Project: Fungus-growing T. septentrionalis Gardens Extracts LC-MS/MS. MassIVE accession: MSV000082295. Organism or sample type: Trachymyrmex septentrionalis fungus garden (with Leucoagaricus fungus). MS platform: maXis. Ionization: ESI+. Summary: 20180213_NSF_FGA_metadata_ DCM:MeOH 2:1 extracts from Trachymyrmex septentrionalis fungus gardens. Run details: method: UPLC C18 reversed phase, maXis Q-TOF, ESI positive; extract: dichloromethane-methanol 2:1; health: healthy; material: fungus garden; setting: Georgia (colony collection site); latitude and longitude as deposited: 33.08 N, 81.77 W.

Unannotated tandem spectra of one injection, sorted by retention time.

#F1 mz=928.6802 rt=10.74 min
**LARGE (>20%)** 928.678
**SMALL (<20%)** 437.198,538.241,571.409,595.913,648.229,844.567,865.763,869.633,891.038,921.617,926.112,926.691,926.799

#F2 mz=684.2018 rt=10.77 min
**LARGE (>20%)** 147.064,149.044,207.033,221.082,239.098,281.054,299.057,341.020,342.021,355.071,356.070,359.026,429.092,430.087

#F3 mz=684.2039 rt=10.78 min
**LARGE (>20%)** 149.043,167.054,225.040,239.096,266.998,299.060,341.017,355.073,356.073,359.029,360.028,400.979,429.087,430.083

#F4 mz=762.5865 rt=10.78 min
**LARGE (>20%)** 650.463,762.586
**SMALL (<20%)** 158.106,262.142,288.124,306.128,362.183,520.331,538.339,539.354,621.481,651.461,652.463,760.553

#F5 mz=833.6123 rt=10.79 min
**LARGE (>20%)** 831.596,833.606
**SMALL (<20%)** 149.042,221.081,239.094,240.091,267.080,285.092,286.092,299.059,355.067,356.066,429.082,773.579

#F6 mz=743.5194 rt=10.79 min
**LARGE (>20%)** 279.136,543.487,544.094,599.505,741.471,743.529
**SMALL (<20%)** 132.969,211.034,308.145,423.228,495.242,537.009,552.914,625.275

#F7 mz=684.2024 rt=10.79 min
**LARGE (>20%)** 147.063,149.043,221.086,225.040,239.096,241.093,299.058,341.017,342.015,355.070,359.026,360.023,429.086,430.086

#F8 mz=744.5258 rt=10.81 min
**LARGE (>20%)** 521.279,741.445,741.506,744.522
**SMALL (<20%)** 115.960,158.956,293.075,318.204,418.260,423.240,599.491,624.909,690.700,742.468

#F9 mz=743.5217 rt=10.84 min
**LARGE (>20%)** 743.515
**SMALL (<20%)** 107.084,129.978,148.123,222.975,263.233,338.288,461.215,495.323,575.428,724.954,727.409,741.205,741.505

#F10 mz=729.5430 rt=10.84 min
**LARGE (>20%)** 222.976,685.434,727.472,729.546
**SMALL (<20%)** 203.032,225.104,246.940,250.063,298.180,461.167,621.032,686.441,687.132,705.783

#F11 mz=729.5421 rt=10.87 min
**LARGE (>20%)** 685.435,686.448,727.469,729.538
**SMALL (<20%)** 135.976,173.080,212.017,270.950,516.316,608.842,685.507,706.160,706.488,726.500

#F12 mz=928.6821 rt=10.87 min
**LARGE (>20%)** 362.144,926.650,928.686
**SMALL (<20%)** 236.987,325.119,363.171,568.883,606.587,757.558,760.493,815.565,824.984,910.984,926.600

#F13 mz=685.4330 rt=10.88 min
**LARGE (>20%)** 226.954,239.097,359.034,619.527,685.428
**SMALL (<20%)** 210.966,233.175,257.095,267.006,280.978,354.223,357.064,424.993,617.067

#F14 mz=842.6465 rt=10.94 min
**LARGE (>20%)** 236.028,840.626,842.645
**SMALL (<20%)** 237.031,294.982,368.213,506.044,516.224,563.519,617.375,661.128,730.501,759.036,784.501

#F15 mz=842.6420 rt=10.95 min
**LARGE (>20%)** 840.626,842.643
**SMALL (<20%)** 135.114,218.019,236.030,417.236,417.266,442.241,602.149,655.498,730.551,761.035,821.892,822.281

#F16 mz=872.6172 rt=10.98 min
**LARGE (>20%)** 198.995,323.216,416.996,486.848,498.330,537.379,602.389,637.040,644.074,687.067,802.528,803.548,810.022,872.608

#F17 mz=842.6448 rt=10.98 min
**LARGE (>20%)** 842.650
**SMALL (<20%)** 236.028,303.228,324.229,391.238,406.256,477.322,540.353,728.486,729.214,730.506,731.523,732.526,840.634

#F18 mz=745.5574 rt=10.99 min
**LARGE (>20%)** 745.553
**SMALL (<20%)** 247.244,410.170,461.198,504.390,521.303,522.318,633.365,633.438,634.436,635.451,720.012,725.516,728.429

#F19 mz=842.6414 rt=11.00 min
**LARGE (>20%)** 842.642
**SMALL (<20%)** 187.004,236.029,365.007,471.030,529.051,534.172,606.545,657.416,693.328,730.514,731.537,785.601,840.631

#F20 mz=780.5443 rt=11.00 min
**LARGE (>20%)** 184.074
**SMALL (<20%)** 146.982,195.940,240.156,333.141,424.204,440.227,575.518,597.467,611.509,627.008,715.593,724.788,778.576

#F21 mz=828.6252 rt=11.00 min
**LARGE (>20%)** 391.274,392.282,828.628
**SMALL (<20%)** 226.135,250.051,349.238,451.001,472.980,577.452,622.961,717.499,761.620,771.552,826.627

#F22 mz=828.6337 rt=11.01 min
**LARGE (>20%)** 207.135,391.285,828.630
**SMALL (<20%)** 188.925,222.157,245.226,266.147,267.162,279.150,392.282,392.320,575.420,716.513,740.969

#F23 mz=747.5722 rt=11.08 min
**LARGE (>20%)** 635.448,745.557,747.576
**SMALL (<20%)** 194.119,206.125,411.197,521.314,523.331,524.323,633.428,633.484,634.437,636.450,732.140

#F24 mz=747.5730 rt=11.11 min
**LARGE (>20%)** 635.449,747.575
**SMALL (<20%)** 176.971,242.074,461.202,497.026,522.311,523.326,633.444,634.435,636.445,637.457,725.136,745.569

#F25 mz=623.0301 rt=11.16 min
**LARGE (>20%)** 393.962,455.990,477.989,540.002,558.011,623.033
**SMALL (<20%)** 125.989,248.983,268.986,269.987,289.940,331.956,415.968,435.989

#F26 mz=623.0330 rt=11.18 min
**LARGE (>20%)** 415.974,455.989,477.989,540.009,558.007,623.037
**SMALL (<20%)** 203.973,291.940,331.950,351.930,487.038,520.017,527.283,557.929

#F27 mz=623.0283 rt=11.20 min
**LARGE (>20%)** 123.994,288.943,289.946,393.968,415.983,455.994,475.997,477.987,539.940,539.961,540.011,558.019,620.372,623.028

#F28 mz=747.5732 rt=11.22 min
**LARGE (>20%)** 633.435,745.560,747.574
**SMALL (<20%)** 521.310,522.312,634.442,635.443,636.448,726.208

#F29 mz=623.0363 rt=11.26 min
**LARGE (>20%)** 290.928,477.991,540.011,558.014,623.037
**SMALL (<20%)** 115.969,169.987,270.918,332.939,391.976,415.974,416.025,475.994,619.381

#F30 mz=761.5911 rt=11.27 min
**LARGE (>20%)** 759.569,761.601
**SMALL (<20%)** 173.128,181.080,184.078,308.195,317.210,649.462,681.983,701.917,702.574,719.464,758.502,760.077

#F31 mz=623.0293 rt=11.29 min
**LARGE (>20%)** 476.003,477.984,540.011,558.021,623.035
**SMALL (<20%)** 182.974,290.922,291.939,331.948,373.973,393.960,395.960,541.022,559.025

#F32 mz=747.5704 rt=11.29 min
**LARGE (>20%)** 521.305,743.499,744.489,744.512,745.541,747.571
**SMALL (<20%)** 127.112,264.238,303.961,354.110,435.115,633.428,702.532,744.009

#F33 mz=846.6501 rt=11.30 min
**LARGE (>20%)** 100.135,115.069,197.126,212.149,269.106,315.033,386.395,574.517,613.516,678.479,734.527,775.003,844.559,844.617

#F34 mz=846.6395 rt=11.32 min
**LARGE (>20%)** 846.645
**SMALL (<20%)** 303.129,381.196,429.282,633.442,676.423,711.012,734.495,735.503,802.655,815.543,821.545,829.446,844.076

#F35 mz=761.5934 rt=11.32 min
**LARGE (>20%)** 184.076,599.516,701.575,761.604
**SMALL (<20%)** 105.067,167.153,296.099,325.193,437.221,476.323,589.439,600.505,759.545,759.581

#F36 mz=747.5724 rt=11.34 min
**LARGE (>20%)** 744.524,745.552,747.570
**SMALL (<20%)** 191.024,299.064,367.253,523.286,592.297,604.521,635.429,636.459,703.231,729.151,745.688

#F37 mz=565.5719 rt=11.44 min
**LARGE (>20%)** 282.276,283.284,299.305,310.309,311.313
**SMALL (<20%)** 281.294,300.309,309.313,311.289,327.322,383.992,538.380,562.329,563.375

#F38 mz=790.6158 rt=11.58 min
**LARGE (>20%)** 722.623,723.633,724.613
**SMALL (<20%)** 184.071,188.105,420.259,420.281,506.411,705.339,722.717,724.649,786.584,787.589,789.065

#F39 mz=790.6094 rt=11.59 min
**LARGE (>20%)** 722.629,723.626
**SMALL (<20%)** 135.095,176.027,315.277,420.264,422.273,506.327,553.988,706.123,723.688,724.620,724.728,788.109

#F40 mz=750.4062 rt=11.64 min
**LARGE (>20%)** 709.379,710.384,711.374
**SMALL (<20%)** 712.377

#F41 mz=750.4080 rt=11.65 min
**LARGE (>20%)** 709.377,710.382,711.380
**SMALL (<20%)** 712.371

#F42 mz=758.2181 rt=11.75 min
**LARGE (>20%)** 147.067,167.059,184.068,221.087,225.043,281.054,282.044,299.060,341.025,342.015,355.066,359.026,415.034,429.086

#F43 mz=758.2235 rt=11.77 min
**LARGE (>20%)** 184.073,207.037,225.044,239.095,281.049,299.057,341.020,342.016,355.069,356.070,359.027,415.040,416.040,429.086

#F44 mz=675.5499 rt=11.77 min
**LARGE (>20%)** 675.553
**SMALL (<20%)** 379.239,509.335,547.460,563.427,564.953,565.429,571.952,588.992,607.265,609.333,629.101,673.439,673.559

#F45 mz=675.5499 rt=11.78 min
**LARGE (>20%)** 563.440,673.529,675.549
**SMALL (<20%)** 117.962,173.043,217.197,221.219,433.284,434.323,443.142,451.316,477.975,613.498,673.446

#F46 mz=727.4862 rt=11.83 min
**LARGE (>20%)** 724.837,727.481
**SMALL (<20%)** 115.959,137.130,174.951,525.396,559.986,587.582,675.397,685.423,704.471,723.771,724.283,725.834

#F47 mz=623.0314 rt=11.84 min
**LARGE (>20%)** 289.943,331.956,455.986,475.989,477.997,540.001,558.012,623.029
**SMALL (<20%)** 167.995,248.987,269.938,329.966,541.034,620.372

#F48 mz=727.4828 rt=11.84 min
**LARGE (>20%)** 685.423,686.449,725.176,727.489
**SMALL (<20%)** 121.008,131.039,447.360,462.079,584.398,607.215,686.975,687.429,693.553,725.499

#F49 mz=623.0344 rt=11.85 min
**LARGE (>20%)** 331.960,455.984,540.009,558.019,623.032
**SMALL (<20%)** 168.001,187.136,264.903,297.275,373.974,415.969,540.949,619.343,620.367

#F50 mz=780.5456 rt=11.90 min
**LARGE (>20%)** 184.075,721.476
**SMALL (<20%)** 124.972,146.979,184.026,208.004,463.250,576.503,576.556,614.334,706.504,721.953,764.440,778.470

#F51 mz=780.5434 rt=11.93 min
**LARGE (>20%)** 184.071
**SMALL (<20%)** 115.964,285.021,300.166,327.065,425.168,575.662,597.484,598.490,611.383,621.502,722.650,778.488,778.886

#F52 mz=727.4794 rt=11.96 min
**LARGE (>20%)** 727.483
**SMALL (<20%)** 287.990,301.130,324.826,333.212,425.135,454.223,625.963,633.409,642.371,669.584,685.449,686.439,725.167

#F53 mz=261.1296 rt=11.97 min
**LARGE (>20%)** 261.127
**SMALL (<20%)** 178.116,202.138,203.150,220.866,230.135

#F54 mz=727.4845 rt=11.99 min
**LARGE (>20%)** 129.091,161.007,235.096,250.998,653.184,681.451,685.437,686.457,724.539,724.822,724.882,725.157,725.493,725.832

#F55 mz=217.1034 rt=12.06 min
**LARGE (>20%)** 217.101
**SMALL (<20%)** 108.084,133.071,150.098,156.013,158.098,161.103,162.102,163.126,173.104,174.105,174.127,176.106

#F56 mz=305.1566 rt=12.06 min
**LARGE (>20%)** 305.155
**SMALL (<20%)** 167.999,238.218,275.145

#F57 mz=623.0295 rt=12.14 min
**LARGE (>20%)** 415.977,455.985,475.996,477.992,540.012,558.018,623.033
**SMALL (<20%)** 331.962,352.948,393.973,395.969,413.984,457.987,541.018

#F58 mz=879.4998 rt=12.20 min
**LARGE (>20%)** 283.018,286.989,879.490
**SMALL (<20%)** 287.988,304.991,575.516,576.506,597.485

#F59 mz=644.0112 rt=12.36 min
**LARGE (>20%)** 644.007
**SMALL (<20%)** 153.124,217.886,220.866,268.923,309.783,331.997,439.147,445.232,446.756,494.976,520.711,555.640,581.998

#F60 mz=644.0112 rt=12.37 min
**LARGE (>20%)** 644.006
**SMALL (<20%)** 141.004,177.116,273.031,277.913,322.865,325.800,379.799,439.335,446.757,447.932,454.693,473.684,581.893

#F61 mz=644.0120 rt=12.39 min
**LARGE (>20%)** 644.012
**SMALL (<20%)** 139.106,164.940,200.833,247.868,290.867,304.975,310.995,328.955,352.964,465.711,516.785,519.718,593.120

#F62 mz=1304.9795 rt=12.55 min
**LARGE (>20%)** 701.963,703.960,711.956,1304.987
**SMALL (<20%)** 248.907,304.897,623.041,683.975,702.957,704.964,712.964,713.946,847.976,1212.723

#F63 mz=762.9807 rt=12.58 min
**LARGE (>20%)** 677.965,695.977,721.956,739.966
**SMALL (<20%)** 209.104,540.010,602.034,675.983,678.957,693.962,696.982,705.984,719.952,722.965

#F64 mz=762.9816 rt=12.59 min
**LARGE (>20%)** 602.012,677.963,695.979,721.949,739.969
**SMALL (<20%)** 503.006,507.245,539.997,545.718,622.065,678.058,679.971,719.955,722.944

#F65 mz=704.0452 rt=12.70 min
**LARGE (>20%)** 644.017,645.018
**SMALL (<20%)** 358.331,365.827,384.813,540.000,562.097,600.738,602.028,622.062,624.030,646.021,659.892,677.981

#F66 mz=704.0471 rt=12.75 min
**LARGE (>20%)** 622.027,644.008
**SMALL (<20%)** 232.930,434.925,460.686,496.801,497.736,541.001,567.628,579.689,598.119,602.028,623.048,623.802

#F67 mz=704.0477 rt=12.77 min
**LARGE (>20%)** 644.013
**SMALL (<20%)** 260.900,346.773,350.886,455.154,475.990,527.814,536.001,540.042,588.660,602.031,604.778,623.036,645.009

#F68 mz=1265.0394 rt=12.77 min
**LARGE (>20%)** 622.027,644.012
**SMALL (<20%)** 220.957,246.899,288.934,304.895,391.026,643.895,645.001,645.042,681.165,705.976,740.945,1050.439

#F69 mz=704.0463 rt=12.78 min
**LARGE (>20%)** 644.013
**SMALL (<20%)** 401.819,403.732,470.715,477.990,562.018,586.673,622.022,622.634,624.474,630.993,645.005,655.944,683.635

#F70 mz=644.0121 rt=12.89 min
**LARGE (>20%)** 602.007,644.012
**SMALL (<20%)** 115.977,326.800,391.972,393.968,410.789,411.800,491.017,499.106,603.027,619.934,621.964,622.027

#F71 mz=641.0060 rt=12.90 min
**LARGE (>20%)** 288.927,306.893,318.877,336.832,484.226,538.034,540.008,541.021,552.651,558.015,602.031,602.151,622.020,623.680

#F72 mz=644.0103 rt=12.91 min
**LARGE (>20%)** 249.908,277.867,328.815,353.947,363.830,386.884,392.954,398.880,484.749,537.979,558.011,602.032,604.032,639.976

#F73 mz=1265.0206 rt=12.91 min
**LARGE (>20%)** 622.032,644.016
**SMALL (<20%)** 344.162,571.710,612.927,645.021,646.048,660.642,736.603,870.900,1028.566,1111.311,1182.745,1184.001

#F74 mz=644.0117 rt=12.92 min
**LARGE (>20%)** 279.979,602.014,644.014
**SMALL (<20%)** 204.886,318.786,418.972,456.002,518.003,548.656,562.907,603.020,624.009,637.978,640.001

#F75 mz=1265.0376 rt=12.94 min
**LARGE (>20%)** 644.019
**SMALL (<20%)** 593.781,602.004,622.024,623.029,643.638,644.204,644.989,645.023,705.987,747.957,788.613,944.277,1051.450

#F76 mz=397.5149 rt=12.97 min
**LARGE (>20%)** 113.961,115.957,133.968,229.924,247.938,313.955
**SMALL (<20%)** 171.948,216.955,228.914,256.983,287.966,307.978,332.936,350.961

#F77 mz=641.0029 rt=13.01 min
**LARGE (>20%)** 405.372,431.886,582.010,601.899,601.974,602.024,603.025
**SMALL (<20%)** 282.879,309.989,468.721,475.722,539.994,542.050,621.003

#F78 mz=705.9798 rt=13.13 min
**LARGE (>20%)** 540.000,602.031,644.002,705.972
**SMALL (<20%)** 186.025,311.920,332.973,413.739,510.652,604.049,639.959,645.011,646.022,666.997

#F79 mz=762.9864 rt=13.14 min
**LARGE (>20%)** 540.006,602.022,677.956,678.944,695.966,721.954,739.958
**SMALL (<20%)** 212.905,234.864,602.999,609.937,622.024,705.975,722.957

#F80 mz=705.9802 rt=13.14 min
**LARGE (>20%)** 602.026,644.006,705.977
**SMALL (<20%)** 352.865,435.093,448.816,478.006,533.961,579.956,582.025,622.056,623.043,665.949,667.721

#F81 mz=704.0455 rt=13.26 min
**LARGE (>20%)** 593.978,602.024,643.997,645.015
**SMALL (<20%)** 158.969,179.044,498.773,520.000,532.755,603.048,644.124,645.700,685.971,701.993

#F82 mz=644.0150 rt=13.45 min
**LARGE (>20%)** 224.899,225.875,309.947,365.787,393.974,399.807,413.976,495.943,518.018,602.015,604.022,637.968,639.973,640.996

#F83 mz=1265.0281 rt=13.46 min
**LARGE (>20%)** 644.008
**SMALL (<20%)** 385.750,548.665,580.724,644.654,645.029,767.874,905.855,936.905,1078.398,1129.406

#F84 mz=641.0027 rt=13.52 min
**LARGE (>20%)** 602.013,603.014
**SMALL (<20%)** 369.924,377.770,427.002,455.981,478.953,496.901,508.261,537.996,540.033,557.247,562.019,623.969

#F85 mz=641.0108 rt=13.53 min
**LARGE (>20%)** 602.020,603.020
**SMALL (<20%)** 244.049,269.998,272.821,307.079,339.989,371.127,400.777,424.847,430.727,471.865,552.906,579.119

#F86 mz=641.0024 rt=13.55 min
**LARGE (>20%)** 264.325,582.034,602.026
**SMALL (<20%)** 188.065,246.911,310.990,369.963,373.961,446.786,473.157,542.020,562.005,600.988,641.008

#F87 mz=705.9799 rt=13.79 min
**LARGE (>20%)** 602.014,644.004
**SMALL (<20%)** 561.314,593.979,603.007,604.038,619.964,639.967,645.001,645.759,648.858,665.983,677.999,679.000

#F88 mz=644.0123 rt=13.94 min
**LARGE (>20%)** 602.031,644.005
**SMALL (<20%)** 125.987,290.025,397.956,407.025,416.996,478.995,563.023,600.005,603.010,620.024,637.969,640.978

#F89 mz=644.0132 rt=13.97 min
**LARGE (>20%)** 602.014,602.064,644.011
**SMALL (<20%)** 228.934,352.781,353.969,452.830,457.904,499.144,517.898,563.023,582.007,601.907,619.920

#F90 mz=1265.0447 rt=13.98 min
**LARGE (>20%)** 644.009,645.005
**SMALL (<20%)** 300.895,486.653,622.030,625.647,626.987,643.930,644.115,662.956,931.441,948.663,1068.397,1107.837
